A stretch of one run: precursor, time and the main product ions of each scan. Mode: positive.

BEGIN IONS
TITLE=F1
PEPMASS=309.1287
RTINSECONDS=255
99.0458 19
100.0492 22
107.0868 19
113.0936 21
149.1300 24
199.1484 20
211.1798 19
217.1894 19
221.0600 23
231.1660 19
233.1156 23
271.1400 21
291.1924 34
293.2075 31
297.1493 22
302.1582 21
307.1841 38
309.1325 100
END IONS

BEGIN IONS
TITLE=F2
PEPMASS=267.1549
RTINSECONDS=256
109.0660 10
123.1183 9
132.0447 13
159.1369 9
175.1122 8
179.0671 8
182.9996 9
209.1156 9
213.0825 10
218.0795 11
224.1679 10
225.1410 9
227.0814 10
244.1200 11
245.0637 8
249.1070 9
249.1483 10
267.1579 100
END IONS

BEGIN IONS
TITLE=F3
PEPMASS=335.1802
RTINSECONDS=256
91.0524 17
99.0775 18
138.0686 28
149.0206 22
175.1096 18
208.1348 17
217.0455 20
226.0592 15
235.1311 21
252.1030 17
264.1938 15
287.0815 19
297.2660 19
300.9996 17
301.0860 16
333.1562 17
333.2045 17
335.1823 100
END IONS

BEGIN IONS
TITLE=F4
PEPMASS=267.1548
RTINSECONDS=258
85.0621 13
91.0543 14
109.0703 14
109.0973 10
113.0958 13
119.0861 16
137.1366 14
177.0838 10
191.0828 18
203.1148 16
209.1245 14
224.1681 11
225.1393 14
243.0852 16
245.0670 12
251.1223 13
265.1400 10
267.1562 100
END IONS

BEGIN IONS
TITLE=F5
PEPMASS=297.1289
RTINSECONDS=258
127.1122 17
172.0871 27
175.1071 18
179.1063 27
195.1037 27
206.0915 31
221.0068 22
230.1167 19
233.1719 18
246.1250 20
249.0894 22
261.1536 18
264.1746 18
275.1060 20
277.1378 23
279.1905 29
295.1821 23
297.1285 100
END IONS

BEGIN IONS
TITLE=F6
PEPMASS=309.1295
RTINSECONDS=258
97.0974 15
105.0727 14
113.0958 14
127.1122 14
139.0791 14
151.0943 16
172.9974 15
175.1177 18
180.1151 14
217.1660 15
223.0216 14
258.1020 15
264.0775 16
273.0882 15
287.1324 17
293.1757 24
299.1715 14
309.1308 100
END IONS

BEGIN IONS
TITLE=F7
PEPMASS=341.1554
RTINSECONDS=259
155.0264 8
171.1037 8
177.0150 7
183.1130 9
189.0923 8
205.1235 7
211.8665 8
218.1915 8
225.0994 9
226.1284 10
229.1541 10
240.1044 8
252.2077 8
269.1436 8
305.1673 7
339.1812 11
339.2289 9
341.1553 100
END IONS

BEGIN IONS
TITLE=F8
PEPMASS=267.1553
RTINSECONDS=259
93.0683 36
121.1049 23
144.0859 24
167.1038 25
181.1189 16
189.1224 22
191.0664 19
203.0694 20
203.1659 21
215.1780 17
225.1651 19
231.1359 15
249.1527 20
250.1562 12
251.1556 21
255.0939 21
267.1557 100
END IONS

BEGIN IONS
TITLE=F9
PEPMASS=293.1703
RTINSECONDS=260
80.0541 26
91.0544 26
111.0830 51
123.0410 27
123.0790 30
125.0595 25
127.0517 51
127.0741 29
141.1110 32
178.1189 29
184.1087 31
193.1227 29
203.0609 24
223.0574 26
275.1160 29
277.1446 27
277.2142 26
293.1733 100
END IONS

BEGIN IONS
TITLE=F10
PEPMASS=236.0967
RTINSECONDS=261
93.0684 22
97.1015 49
113.0607 35
125.0996 23
160.0682 26
171.0413 22
171.1051 25
176.0917 30
181.0896 32
189.1128 34
191.1052 24
198.0693 24
199.0627 24
209.0470 29
217.0783 22
227.0578 38
231.0545 24
236.1001 100
END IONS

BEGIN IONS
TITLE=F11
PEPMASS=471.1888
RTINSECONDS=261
213.1169 24
225.2760 17
227.0591 30
227.1236 16
228.0613 16
245.0690 71
248.0976 16
261.1113 22
263.0840 24
283.0833 15
301.0938 36
319.1060 23
320.1617 15
332.1472 16
335.1847 25
453.2516 16
469.2528 20
471.1952 100
END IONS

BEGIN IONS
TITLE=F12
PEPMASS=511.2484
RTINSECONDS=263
119.0861 19
167.0382 20
177.1130 18
204.1748 17
237.1418 17
245.1543 18
249.1288 17
261.0956 18
272.0690 17
289.2013 18
328.2096 19
336.2240 18
352.2364 17
391.2177 20
477.3198 20
491.3088 18
509.2767 38
511.2522 100
END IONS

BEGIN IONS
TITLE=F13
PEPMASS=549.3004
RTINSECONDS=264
111.0466 18
185.1423 19
241.1237 18
265.1415 40
281.2139 20
295.1104 19
297.0924 18
307.1149 18
335.1779 31
375.1382 18
389.1839 21
433.2148 24
517.1766 18
533.3009 21
547.2795 48
547.3638 27
547.7833 21
549.3010 100
END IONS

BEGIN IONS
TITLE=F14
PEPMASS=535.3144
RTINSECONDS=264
137.0550 43
167.0983 39
209.0985 36
225.1800 37
285.2188 37
292.1109 42
310.2253 44
338.1841 36
359.1810 39
359.6756 44
417.2222 43
429.1735 36
497.2993 38
517.2762 57
517.3151 100
519.2665 46
521.3743 38
533.3052 61
END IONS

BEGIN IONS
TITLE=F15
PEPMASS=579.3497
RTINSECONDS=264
93.0798 25
143.1074 20
171.0957 20
182.0956 20
193.0866 19
231.1194 22
251.0956 21
265.1108 23
267.1598 19
279.1538 24
300.0711 20
312.2279 19
351.2145 20
353.1003 19
363.1359 20
576.3055 21
577.3316 100
579.3452 52
END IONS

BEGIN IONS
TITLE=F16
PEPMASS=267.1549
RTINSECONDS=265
93.0721 25
95.0479 30
120.0879 24
125.0951 22
139.1143 23
148.1104 20
149.1349 25
167.0408 30
191.1048 24
195.0953 24
223.1703 20
224.1054 29
231.1691 23
249.1538 30
251.1271 22
251.1713 21
260.1087 28
267.1533 100
END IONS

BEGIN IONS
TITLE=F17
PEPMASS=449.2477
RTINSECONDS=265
133.0688 26
165.0878 23
191.1021 35
207.0934 35
223.0959 32
284.1369 29
295.0557 22
307.1493 29
309.1739 22
322.1478 25
424.1837 25
429.2313 37
430.2055 22
433.2467 44
447.2372 75
447.2975 29
447.3959 25
449.2483 100
END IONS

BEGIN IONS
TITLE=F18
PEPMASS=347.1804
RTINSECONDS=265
155.1379 26
163.1108 26
174.1176 24
179.1409 26
187.1338 26
253.1192 28
267.1054 22
267.1445 27
275.0928 31
289.1437 22
293.2122 33
311.2195 22
312.2279 23
331.2000 26
332.1721 22
337.1375 32
340.1573 26
347.1850 100
END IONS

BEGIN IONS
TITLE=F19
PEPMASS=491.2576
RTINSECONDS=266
97.1033 30
139.0885 26
209.1199 28
209.1493 26
221.1223 28
227.1274 82
227.1657 30
247.1477 26
264.1131 34
335.1834 100
382.1445 27
400.6805 32
409.2244 27
426.0932 31
433.2582 31
471.2727 34
489.2457 88
489.2906 34
END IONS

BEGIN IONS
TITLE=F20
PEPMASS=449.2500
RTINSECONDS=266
137.0961 22
143.0694 23
182.0581 22
191.0975 18
195.0314 18
195.0997 20
211.1047 21
230.1046 21
231.1298 30
234.0881 20
291.1588 21
291.1927 19
308.1524 20
316.9398 19
349.1895 20
431.2397 28
447.2387 47
449.2511 100
END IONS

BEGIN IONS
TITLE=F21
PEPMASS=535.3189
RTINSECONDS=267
147.1184 15
185.1125 15
225.1621 15
227.0546 14
237.0898 15
249.0738 17
258.0701 16
262.1103 15
267.1505 22
277.1525 14
279.1572 15
295.1528 16
309.2043 19
334.1532 15
381.2457 18
477.2779 15
533.3107 42
535.3206 100
END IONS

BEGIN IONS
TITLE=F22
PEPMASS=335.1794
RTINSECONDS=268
93.0835 21
127.1121 17
149.0837 17
151.0647 20
153.0908 17
167.0638 14
177.0465 22
237.1048 17
262.1229 15
263.1492 16
273.1472 15
278.1430 14
279.2334 17
280.1127 21
290.2233 20
333.1671 24
333.2055 15
335.1809 100
END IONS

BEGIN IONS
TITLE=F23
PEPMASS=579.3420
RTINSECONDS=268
133.1017 31
211.1392 28
220.1075 29
227.1297 50
245.1416 55
249.1455 52
273.1669 30
295.1896 29
307.1914 34
308.1835 29
336.1470 28
414.2589 32
416.1011 30
461.2372 44
503.3004 32
521.3204 36
577.3330 100
577.3893 36
END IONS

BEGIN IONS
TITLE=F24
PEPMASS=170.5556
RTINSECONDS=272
124.9891 100
125.1042 76
134.0204 67
142.9995 87
159.0494 67
161.0074 39
162.0141 48
169.0081 57
END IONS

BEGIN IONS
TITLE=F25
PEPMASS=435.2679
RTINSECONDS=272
137.0995 4
152.0703 5
193.0676 4
198.0805 3
223.1052 4
225.1352 4
227.1000 4
227.1238 3
280.1134 4
289.1611 4
294.1367 4
315.1665 4
373.2435 6
417.2201 5
419.2972 4
433.2247 9
433.2589 15
435.2726 100
END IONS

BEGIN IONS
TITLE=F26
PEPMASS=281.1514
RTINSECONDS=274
95.0499 25
107.0496 24
107.0767 22
123.0434 28
133.0645 52
151.1140 24
159.0770 40
163.0764 36
167.1079 24
183.0834 27
184.0710 24
186.1736 30
187.1120 36
199.0742 37
211.0735 67
212.0791 38
213.0924 36
281.1540 100
END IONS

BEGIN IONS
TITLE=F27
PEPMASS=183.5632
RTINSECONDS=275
97.9687 23
100.9877 26
124.9923 28
125.0583 31
142.9978 69
144.0118 40
145.0173 41
149.0596 21
156.0944 29
159.9723 24
161.0107 89
163.0320 37
164.0328 24
172.0586 68
172.1289 22
179.0197 100
181.0380 27
181.0643 88
END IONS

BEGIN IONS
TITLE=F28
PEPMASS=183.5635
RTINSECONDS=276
100.9918 28
119.0058 22
124.9900 23
125.9966 27
137.0971 30
145.0166 25
159.0242 25
159.9693 32
160.9789 30
163.0248 62
163.0600 36
166.1310 26
167.1053 24
172.0568 100
179.0217 39
181.0358 47
181.0625 63
182.0272 30
END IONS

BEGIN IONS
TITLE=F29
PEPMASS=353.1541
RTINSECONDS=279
107.0839 13
125.0997 14
145.1061 17
167.1078 46
181.0225 13
183.1131 12
184.0764 16
230.1380 11
231.1361 11
239.0965 13
293.1912 16
319.2319 24
327.1573 12
334.1243 18
337.1818 13
351.1721 17
351.2157 25
353.1584 100
END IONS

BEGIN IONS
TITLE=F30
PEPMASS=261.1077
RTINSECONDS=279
107.0540 12
113.0583 70
152.1513 10
174.0679 20
174.1099 6
208.0949 14
210.0501 9
215.1255 11
217.0782 13
225.1742 15
229.0819 10
245.0641 16
249.0802 8
261.1097 100
END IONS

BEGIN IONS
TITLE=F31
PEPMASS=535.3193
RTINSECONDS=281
143.1098 19
160.0881 12
184.0732 29
204.0980 12
207.1019 17
249.1460 12
261.1053 12
265.1100 12
275.1391 12
335.1822 12
352.2215 12
393.2266 27
417.2296 12
419.2392 26
518.3286 15
533.2858 25
533.3020 34
535.3235 100
END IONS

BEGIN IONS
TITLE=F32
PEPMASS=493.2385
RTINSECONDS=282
97.0616 21
143.0693 24
155.1131 23
191.1516 24
193.1004 21
209.0927 21
249.1065 25
253.1698 21
265.1046 38
329.1373 23
363.2572 21
368.2656 23
377.6688 21
459.2978 23
481.7853 27
491.2557 42
491.3049 39
493.2397 100
END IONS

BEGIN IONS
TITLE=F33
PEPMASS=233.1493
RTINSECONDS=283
95.0499 30
108.9746 10
135.1013 28
167.0023 23
175.1072 15
180.0885 26
187.1503 31
201.0002 10
215.1238 19
216.0494 12
217.0810 19
217.1133 31
218.9482 9
220.1019 20
223.0811 20
224.1085 15
225.0755 23
233.1512 100
END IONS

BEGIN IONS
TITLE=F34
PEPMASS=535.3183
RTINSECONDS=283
184.0704 40
215.1167 15
216.1226 13
235.1344 14
251.1304 13
267.1772 12
300.1299 15
337.1084 18
349.2007 16
377.1923 17
419.2414 18
461.2547 13
517.3139 15
518.3235 24
519.3239 17
533.2712 48
533.3078 55
535.3245 100
END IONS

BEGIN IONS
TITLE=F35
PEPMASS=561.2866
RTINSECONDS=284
125.1028 53
181.0813 65
227.1276 88
228.1314 68
251.1863 56
259.1654 60
349.1942 76
357.1912 62
373.1823 75
397.2228 82
401.2070 85
406.2046 56
509.3423 65
523.2860 68
525.2650 66
543.2849 100
544.2854 78
559.3123 57
END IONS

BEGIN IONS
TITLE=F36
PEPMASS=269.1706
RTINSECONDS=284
94.0797 5
99.0361 5
111.0824 5
115.0784 4
121.0918 5
129.0665 5
149.0257 5
153.1355 5
163.1440 5
165.1316 4
179.0239 6
201.1105 5
223.1310 70
224.1340 7
227.0609 4
234.1981 5
267.1527 5
269.1728 100
END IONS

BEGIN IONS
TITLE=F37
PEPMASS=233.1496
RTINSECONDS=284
101.0579 26
123.0765 39
135.0251 25
152.9926 25
153.1158 35
169.0339 52
202.0775 32
211.0558 18
211.0905 45
217.1046 34
230.0505 32
233.1521 100
END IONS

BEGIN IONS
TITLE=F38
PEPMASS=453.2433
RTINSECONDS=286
141.0863 20
143.0909 21
167.1336 21
171.0203 24
195.1010 21
211.0730 21
226.0805 21
251.1967 21
253.1732 20
267.1591 25
273.1667 21
299.1544 21
334.6522 24
369.2526 23
400.6687 22
451.2339 51
451.2731 39
453.2475 100
END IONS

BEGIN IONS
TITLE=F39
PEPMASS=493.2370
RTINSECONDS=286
163.1109 43
177.0998 51
207.0619 43
207.1543 47
209.1303 49
223.0961 59
267.1024 45
278.1102 45
296.1721 47
322.1659 49
359.1775 43
375.2657 58
381.0709 47
391.1549 46
394.6958 59
473.2470 57
491.2627 100
491.2946 86
END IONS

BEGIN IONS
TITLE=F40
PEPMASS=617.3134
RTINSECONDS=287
125.0951 50
181.0840 33
211.1395 35
227.1263 100
245.1373 31
251.1139 32
305.1951 31
351.1909 30
375.1819 31
375.2619 35
401.2230 38
415.2328 66
429.2062 38
581.2858 30
599.3098 36
615.3221 40
615.3318 58
615.3772 44
END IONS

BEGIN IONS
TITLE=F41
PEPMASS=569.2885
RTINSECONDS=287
137.0575 9
143.1099 9
197.1313 18
201.1302 9
209.0757 9
233.1538 9
245.1202 10
281.1741 8
307.2060 8
349.1690 9
361.1872 8
381.1882 16
437.2090 13
501.0551 8
518.2781 8
566.3760 13
567.3325 14
569.2949 100
END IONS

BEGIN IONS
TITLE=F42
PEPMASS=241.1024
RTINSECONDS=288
99.0440 46
113.0604 17
137.1367 24
181.1190 39
195.1038 20
200.0641 24
205.9888 4
207.0878 29
241.1051 100
END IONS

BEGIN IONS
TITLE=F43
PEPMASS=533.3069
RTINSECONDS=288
184.0682 45
193.1283 40
208.1466 30
242.1765 30
257.1433 33
267.1383 29
293.1741 40
307.1942 40
309.1618 38
487.2523 30
496.3322 31
515.2928 32
517.3084 51
518.3300 36
531.2795 41
531.3018 31
531.3108 36
533.3084 100
END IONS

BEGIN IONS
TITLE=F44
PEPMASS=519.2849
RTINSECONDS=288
94.0391 58
119.0840 55
147.1113 51
210.1713 58
263.1207 95
275.1208 69
303.1391 62
317.1245 60
338.1845 52
400.1190 52
400.6808 55
403.2134 57
404.2179 74
501.2735 63
503.3369 91
511.7387 58
517.2834 86
517.3160 100
END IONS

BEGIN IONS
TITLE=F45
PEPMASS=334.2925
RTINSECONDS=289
83.0502 24
95.0740 24
135.0807 20
165.0881 24
169.0987 21
173.1313 22
187.1314 22
190.0769 23
195.1178 22
202.0918 21
251.2336 25
255.1006 22
274.1032 22
280.2595 25
284.1407 28
299.1995 40
316.2884 42
334.2951 100
END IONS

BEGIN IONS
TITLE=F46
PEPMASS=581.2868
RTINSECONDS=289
121.0633 30
207.0994 43
214.1104 30
267.1580 63
269.1346 41
309.1709 30
316.2855 46
337.1009 34
338.2593 32
344.1620 34
345.1602 30
347.1685 30
395.2156 38
465.2889 52
570.4899 32
578.3505 52
579.2878 56
579.3502 100
END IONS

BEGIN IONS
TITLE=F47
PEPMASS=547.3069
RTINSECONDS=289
121.0655 86
144.1124 74
179.0746 76
203.1321 81
209.1564 74
214.0813 76
259.0919 74
261.1025 74
284.1743 83
307.1855 79
309.1499 88
321.1161 74
338.2836 88
371.2417 79
431.2684 76
434.7203 76
447.2071 81
545.2928 100
END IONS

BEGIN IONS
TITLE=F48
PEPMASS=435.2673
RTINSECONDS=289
161.0953 14
167.1080 12
183.1644 13
205.1181 13
218.1477 12
241.0004 16
255.1514 13
263.1563 13
277.1416 20
291.1728 13
292.1557 13
311.1420 14
313.0981 12
333.3023 13
390.2499 13
415.2090 12
433.2557 100
435.2700 68
END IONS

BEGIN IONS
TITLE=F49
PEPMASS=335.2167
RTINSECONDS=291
99.0021 9
174.0543 8
221.1101 8
266.1263 9
277.0976 8
282.2129 10
285.2050 8
289.1772 10
289.3228 8
295.1476 8
298.2657 8
301.2274 9
315.1570 13
319.6537 9
333.1664 12
333.2083 12
333.6504 8
335.2192 100
END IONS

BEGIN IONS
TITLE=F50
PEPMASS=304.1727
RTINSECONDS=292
95.0497 11
97.0933 13
105.0767 13
113.0588 100
114.0613 11
137.0594 25
155.0831 11
180.1202 11
185.1257 14
189.1084 13
193.1195 12
219.0597 14
237.0525 14
249.1802 11
263.1200 15
273.1371 13
287.1502 19
289.1704 13
END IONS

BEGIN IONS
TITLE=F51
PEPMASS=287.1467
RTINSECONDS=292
95.0827 18
99.0794 17
105.0644 16
113.0604 100
114.0593 30
114.0804 13
119.0859 22
123.1204 16
125.0860 15
171.1450 14
175.1068 15
217.1956 15
224.1349 15
235.2005 18
249.0607 14
263.0715 15
269.1060 18
280.1525 17
END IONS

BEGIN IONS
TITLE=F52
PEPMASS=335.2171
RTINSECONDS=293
93.0673 32
121.0982 29
137.1366 33
151.1187 34
165.1287 24
181.1187 24
182.1225 26
206.1171 32
213.0419 27
223.0929 25
250.0930 26
273.0651 26
283.0804 27
283.1239 30
287.0749 25
327.1604 45
333.2020 72
335.2174 100
END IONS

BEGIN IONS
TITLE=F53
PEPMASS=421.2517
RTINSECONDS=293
83.0754 16
99.0458 21
109.1014 16
133.1018 16
143.0979 16
151.1138 17
193.1225 16
229.1147 16
315.1588 18
343.1683 16
347.1752 16
369.2599 18
399.2147 16
401.2745 21
403.2366 19
413.1979 20
419.2430 45
421.2545 100
END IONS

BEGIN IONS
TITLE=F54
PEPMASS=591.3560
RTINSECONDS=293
187.1093 24
189.1144 32
227.1299 100
245.1415 38
267.1632 30
268.1381 23
293.1772 23
295.1548 27
317.1346 30
333.1721 23
337.2192 36
351.2070 37
401.2204 24
487.1505 26
575.2964 23
589.3333 32
589.3671 48
589.6592 27
END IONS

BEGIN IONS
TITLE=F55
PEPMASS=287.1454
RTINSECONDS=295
113.0607 100
115.0398 17
127.1123 17
133.1019 14
134.1055 17
151.1481 14
157.0988 12
172.0714 13
195.1093 20
214.1247 12
217.1954 13
231.1480 15
232.1240 18
233.0442 17
237.1327 14
240.2402 14
257.1432 16
268.2166 17
END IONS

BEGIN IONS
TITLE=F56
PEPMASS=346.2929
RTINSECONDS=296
123.0499 18
189.1087 15
223.1080 30
225.1114 18
227.0457 16
227.2003 100
228.2043 32
240.1044 21
245.0578 17
252.9895 25
257.1400 16
268.1253 23
302.1932 18
309.8468 17
311.0995 21
327.6724 22
330.2079 20
346.2959 91
END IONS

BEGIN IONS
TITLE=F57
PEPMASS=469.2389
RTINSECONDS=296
95.0460 28
99.0439 28
100.0453 25
192.1470 25
214.1102 24
214.2607 23
223.0812 23
230.2467 24
235.0612 24
239.1364 23
250.0995 24
261.1111 46
263.1173 23
266.1268 23
309.1461 24
436.7568 24
467.2614 47
469.2419 100
END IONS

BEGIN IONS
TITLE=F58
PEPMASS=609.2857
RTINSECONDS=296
123.0425 31
173.0944 27
177.1184 21
227.1344 26
277.1453 26
278.1445 27
297.1737 19
305.2230 19
309.2112 24
337.0990 24
421.1889 27
423.2002 23
509.3581 22
525.1190 24
549.2994 22
606.3044 20
607.3409 46
609.2863 100
END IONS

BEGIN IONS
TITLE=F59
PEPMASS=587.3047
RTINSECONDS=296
95.1004 21
217.1162 19
227.1283 22
227.1649 17
277.1433 25
396.1717 16
397.2148 26
399.1644 18
399.1991 26
411.2211 19
490.7310 16
537.3374 17
565.2075 17
569.2916 16
571.3600 21
584.3163 100
584.3922 22
585.3165 48
END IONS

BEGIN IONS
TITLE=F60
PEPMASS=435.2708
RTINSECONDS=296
121.0369 15
135.0389 16
136.0846 15
149.1375 16
173.1285 22
178.0897 16
210.0644 16
249.1147 16
272.1677 17
290.0793 17
295.6924 17
301.1797 17
335.1588 19
417.2590 22
425.2223 16
433.2185 22
433.2569 71
435.2712 100
END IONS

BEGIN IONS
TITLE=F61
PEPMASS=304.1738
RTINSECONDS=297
84.0842 13
95.0888 14
97.0995 18
111.1223 22
113.0601 100
125.0930 13
140.0698 17
189.0185 18
191.0941 14
197.1034 25
210.1021 14
211.0731 16
223.0338 17
225.0966 19
235.1957 19
244.1391 17
256.1735 16
265.1663 19
END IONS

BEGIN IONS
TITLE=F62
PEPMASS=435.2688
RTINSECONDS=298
121.1006 15
133.0952 14
143.1095 13
188.0860 14
189.0788 19
189.1226 16
236.0975 16
247.1229 13
251.0959 14
264.1749 13
289.1983 13
293.1367 14
311.0716 14
350.1543 15
416.6953 16
433.2569 62
433.3842 14
435.2715 100
END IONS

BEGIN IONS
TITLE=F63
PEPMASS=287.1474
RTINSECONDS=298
97.0936 11
107.0870 13
111.0782 12
112.0529 17
113.0599 100
114.0609 21
159.0393 14
168.1083 9
191.1051 14
201.0540 11
215.0555 10
235.1713 12
246.0347 15
256.0492 13
257.0636 14
280.1466 17
282.0431 11
287.1511 12
END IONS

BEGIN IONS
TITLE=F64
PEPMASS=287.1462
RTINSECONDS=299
113.0598 100
114.0648 20
119.0883 15
126.0972 10
136.0823 11
151.1066 9
169.1115 12
173.1180 11
202.0519 15
205.1977 13
218.1239 13
219.0573 10
240.2328 15
251.1967 13
267.1544 10
269.2123 10
285.2836 10
287.1477 15
END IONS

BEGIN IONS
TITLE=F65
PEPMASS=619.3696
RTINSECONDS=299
127.0764 29
133.0307 28
171.0995 36
209.0727 28
227.1284 35
237.1297 32
245.1334 46
251.1241 36
287.1798 31
317.2981 30
369.2372 30
373.2047 35
377.1816 29
379.2088 29
424.2045 37
459.2547 36
583.3500 32
617.3648 100
END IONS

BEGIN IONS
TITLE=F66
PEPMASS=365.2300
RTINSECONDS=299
95.0887 15
112.0858 16
119.0818 17
120.0639 20
121.1049 18
145.0629 18
156.0783 32
179.0158 15
181.0840 15
185.1397 15
217.1514 15
227.0337 15
247.0664 15
248.1318 14
251.1304 14
328.6717 17
346.2374 15
365.2342 100
END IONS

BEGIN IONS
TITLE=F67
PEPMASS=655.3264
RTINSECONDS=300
127.0718 14
171.0954 14
175.1492 16
211.1365 16
215.0961 15
217.1307 14
221.1092 15
230.2254 20
279.1571 14
317.1631 18
405.2418 15
437.2165 17
557.7889 16
583.2380 16
593.3386 24
652.3683 19
653.3562 25
655.3319 100
END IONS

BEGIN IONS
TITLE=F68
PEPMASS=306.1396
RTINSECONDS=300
99.0558 33
113.0579 100
114.0656 35
122.1018 30
173.0969 29
175.1018 26
175.1729 24
201.0961 26
229.2353 28
261.0634 28
263.0883 27
279.1105 28
287.2065 25
288.1502 28
288.2199 28
304.1972 27
304.2858 35
306.1431 26
END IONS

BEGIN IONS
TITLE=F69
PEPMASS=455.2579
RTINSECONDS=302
107.0889 41
123.1206 42
187.1011 43
192.1138 42
213.1059 43
217.0692 43
217.1416 55
231.0995 43
233.1627 55
239.1284 100
274.2017 42
291.0635 61
315.1907 45
341.0430 43
379.2069 47
405.4742 43
433.2220 43
453.2678 46
END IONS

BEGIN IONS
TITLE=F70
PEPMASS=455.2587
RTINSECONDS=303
127.0672 17
153.0933 18
170.0553 21
185.0717 23
195.1091 22
198.0940 25
211.0958 18
217.1482 24
232.2117 17
239.1307 40
249.1904 17
293.2111 17
295.1502 17
341.1752 18
394.2918 22
427.7592 29
450.2434 20
455.2598 100
END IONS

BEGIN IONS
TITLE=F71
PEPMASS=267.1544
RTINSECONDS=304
96.0913 8
147.0337 16
169.1578 9
181.0596 10
192.0942 12
193.1251 12
194.9087 14
206.1713 12
209.1501 7
213.0562 7
223.1403 11
233.1959 10
249.1491 12
251.1678 20
251.2064 15
256.1251 10
257.0661 12
267.1546 100
END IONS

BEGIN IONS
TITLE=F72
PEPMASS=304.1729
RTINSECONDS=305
113.0591 100
114.0592 13
133.0650 17
143.1126 19
159.1067 11
173.1201 16
192.0666 13
196.0643 17
231.0962 14
231.2052 16
239.0868 12
245.0667 15
246.1528 14
247.2100 24
253.2805 12
282.1394 20
287.1253 19
293.2076 15
END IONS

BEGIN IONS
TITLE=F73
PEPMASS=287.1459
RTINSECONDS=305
113.0594 100
125.0971 8
127.0784 11
133.1017 11
135.1011 10
142.0538 12
188.0965 14
205.0291 9
213.0388 9
229.1145 12
231.0659 11
240.2336 9
251.2057 8
260.1052 12
268.2520 8
269.1367 8
269.2281 9
276.1306 19
END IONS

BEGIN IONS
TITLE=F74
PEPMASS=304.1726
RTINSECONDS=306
97.1014 15
100.0732 14
113.0345 12
113.0597 100
121.0654 16
137.0574 15
156.0621 14
173.1311 14
185.1505 17
190.1207 12
217.0752 15
223.1913 17
227.0607 13
231.0573 13
243.0263 13
245.0690 13
249.1902 12
301.0691 14
END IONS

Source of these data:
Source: Homo sapiens
Instrument: maXis
Material: skin swab, lower back
Clinical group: healthy
Time: Week 4
Method: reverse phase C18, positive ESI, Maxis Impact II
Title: Lululemon clothes study
